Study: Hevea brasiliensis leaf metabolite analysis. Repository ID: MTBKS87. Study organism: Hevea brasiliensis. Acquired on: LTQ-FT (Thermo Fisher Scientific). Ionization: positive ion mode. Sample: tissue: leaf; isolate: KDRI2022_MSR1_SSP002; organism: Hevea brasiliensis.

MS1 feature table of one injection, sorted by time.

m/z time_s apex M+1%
405.447 2403 5.9e3 -
570.827 2403 5.1e3 -
311.988 2403 4.8e3 -
607.241 2403 3.4e3 -
309.004 2405 7.6e3 -
540.605 2405 2.9e3 -
816.942 2409 3.3e3 -
236.184 2411 1.7e4 -
1102.619 2413 2.8e3 -
203.096 2413 2.7e3 -
307.994 2416 1.8e4 -
381.036 2416 8.8e3 -
304.634 2416 8.1e3 -
309.004 2416 6.4e3 -
249.206 2416 6.2e3 -
405.447 2416 6.1e3 -
415.198 2416 5.0e3 -
380.022 2418 1.1e4 17
405.208 2418 6.9e3 -
382.029 2418 5.6e3 -
266.233 2418 3.9e3 -
608.275 2418 3.7e3 -
271.188 2420 1.7e4 -
612.290 2420 3.6e3 -
540.940 2420 3.2e3 -
236.184 2422 2.0e4 -
570.325 2422 6.2e3 -
208.039 2422 4.4e3 -
562.843 2422 2.9e3 -
304.641 2429 9.2e3 -
469.354 2431 2.3e4 -
405.447 2431 5.1e3 -
236.184 2433 2.1e4 -
539.575 2437 3.1e3 -
208.039 2439 4.3e3 -
381.036 2441 8.2e3 -
570.326 2441 4.6e3 -
312.998 2441 2.9e3 -
304.634 2444 7.6e3 63
405.207 2444 5.8e3 -
305.142 2444 5.4e3 -
469.354 2446 2.2e4 -
379.039 2446 1.8e4 -
541.281 2448 8.9e3 -
381.036 2450 8.0e3 -
553.262 2450 7.8e3 -
304.635 2450 7.4e3 -
635.297 2452 2.7e3 -
540.940 2458 4.1e3 -
272.191 2461 2.8e3 -
470.357 2463 6.7e3 -
305.136 2463 6.3e3 -
818.915 2463 3.5e3 -
203.096 2463 2.8e3 -
405.208 2465 6.7e3 36
311.001 2465 6.3e3 -
405.459 2465 5.5e3 -
309.004 2471 7.2e3 -
810.343 2471 3.0e3 -
235.183 2477 1.2e4 -
304.636 2477 7.6e3 -
540.927 2477 3.8e3 -
812.417 2481 3.1e3 -
304.634 2483 8.1e3 -
405.459 2483 5.4e3 -
1369.439 2483 4.0e3 -
570.827 2483 3.6e3 -
208.039 2483 3.2e3 -
743.033 2483 3.1e3 -
405.208 2485 5.6e3 -
249.206 2485 4.1e3 -
305.143 2488 4.3e3 -
817.991 2488 3.0e3 -
382.029 2494 4.6e3 -
579.270 2494 3.4e3 -
626.279 2494 2.9e3 -
304.641 2496 9.9e3 -
541.617 2496 4.7e3 -
540.605 2496 2.9e3 -
313.992 2496 2.8e3 -
608.267 2498 4.0e3 -
304.634 2501 8.8e3 -
309.004 2501 6.3e3 -
405.196 2501 5.6e3 -
553.262 2503 7.6e3 99
469.354 2509 2.2e4 33
379.039 2509 2.1e4 -
811.921 2509 1.5e4 -
271.188 2509 1.1e4 -
381.036 2509 7.7e3 -
305.142 2509 6.4e3 -
593.276 2509 4.5e3 -
382.029 2509 4.0e3 -
818.414 2509 3.5e3 -
203.097 2509 3.2e3 -
612.290 2509 2.9e3 -
304.642 2511 9.8e3 21
561.840 2511 9.7e3 72
541.282 2511 9.6e3 -
311.001 2511 6.0e3 -
379.029 2511 4.1e3 -
491.336 2511 3.8e3 -
609.304 2511 3.7e3 -
415.198 2511 2.9e3 -
811.904 2515 4.0e3 -
359.744 2517 3.0e3 -
349.669 2524 2.2e4 -
338.688 2526 1.9e4 -
349.679 2526 1.9e4 -
1119.727 2526 1.7e4 40
1285.650 2526 1.7e4 81
349.676 2526 1.4e4 23
347.206 2526 1.2e4 36
338.679 2526 1.2e4 -
353.260 2526 1.1e4 -
349.682 2526 9.1e3 37
231.463 2526 8.8e3 -
233.115 2526 8.7e3 -
309.004 2526 8.6e3 -
349.664 2526 8.5e3 -
231.471 2526 8.3e3 -
761.289 2526 7.5e3 -
696.316 2526 7.4e3 68
377.032 2526 5.9e3 -
358.161 2526 5.8e3 -
338.692 2526 5.2e3 -
843.438 2526 4.7e3 -
305.135 2526 4.1e3 -
405.447 2526 3.7e3 -
515.304 2526 3.5e3 -
233.117 2526 3.3e3 -
233.116 2526 3.1e3 -
1119.644 2526 2.7e3 -
843.456 2528 2.3e4 46
715.331 2528 1.4e4 -
347.197 2528 1.4e4 -
699.300 2528 1.1e4 -
1035.035 2528 1.0e4 -
358.156 2528 9.2e3 -
347.186 2528 9.2e3 -
694.431 2528 9.1e3 -
381.036 2528 8.8e3 -
1148.600 2528 8.5e3 150
835.333 2528 8.5e3 -
699.387 2528 7.4e3 -
497.295 2528 7.1e3 -
347.189 2528 7.1e3 -
353.266 2528 6.6e3 -
843.407 2528 5.4e3 48
767.330 2528 4.6e3 -
349.686 2528 4.2e3 -
350.176 2528 3.8e3 -
1125.731 2528 3.4e3 -
271.188 2530 8.9e3 -
829.316 2530 7.0e3 -
309.004 2534 5.1e3 -
381.036 2539 7.7e3 -
432.237 2541 5.0e3 -
382.029 2541 4.8e3 -
404.206 2543 1.6e4 -
236.181 2543 5.8e3 -
405.459 2543 5.5e3 -
541.615 2543 3.7e3 -
818.414 2543 3.0e3 -
425.136 2545 1.4e4 -
432.238 2545 1.4e4 -
621.354 2545 9.9e3 -
553.262 2545 7.2e3 -
612.209 2545 6.0e3 -
249.206 2545 5.9e3 -
305.142 2545 5.3e3 -
764.209 2545 5.2e3 -
409.151 2545 4.8e3 -
405.196 2545 4.7e3 62
405.447 2545 4.2e3 -
404.196 2545 3.4e3 -
743.033 2545 3.3e3 -
762.213 2545 3.1e3 -
445.234 2545 2.9e3 -
599.386 2549 1.1e4 56
600.405 2549 4.7e3 -
304.641 2551 8.0e3 -
599.423 2551 4.8e3 34
305.137 2551 3.8e3 -
272.191 2551 3.2e3 -
677.375 2553 1.9e4 24
236.184 2553 1.6e4 -
699.324 2553 1.2e4 19
694.389 2553 1.2e4 44
694.370 2553 1.2e4 -
699.345 2553 9.9e3 -
615.405 2553 8.0e3 -
677.364 2553 5.4e3 -
570.827 2553 3.4e3 -
405.196 2555 5.6e3 -
540.605 2555 3.4e3 -
405.710 2555 3.2e3 -
235.184 2555 2.7e3 -
670.401 2557 4.4e3 -
812.421 2557 3.9e3 -
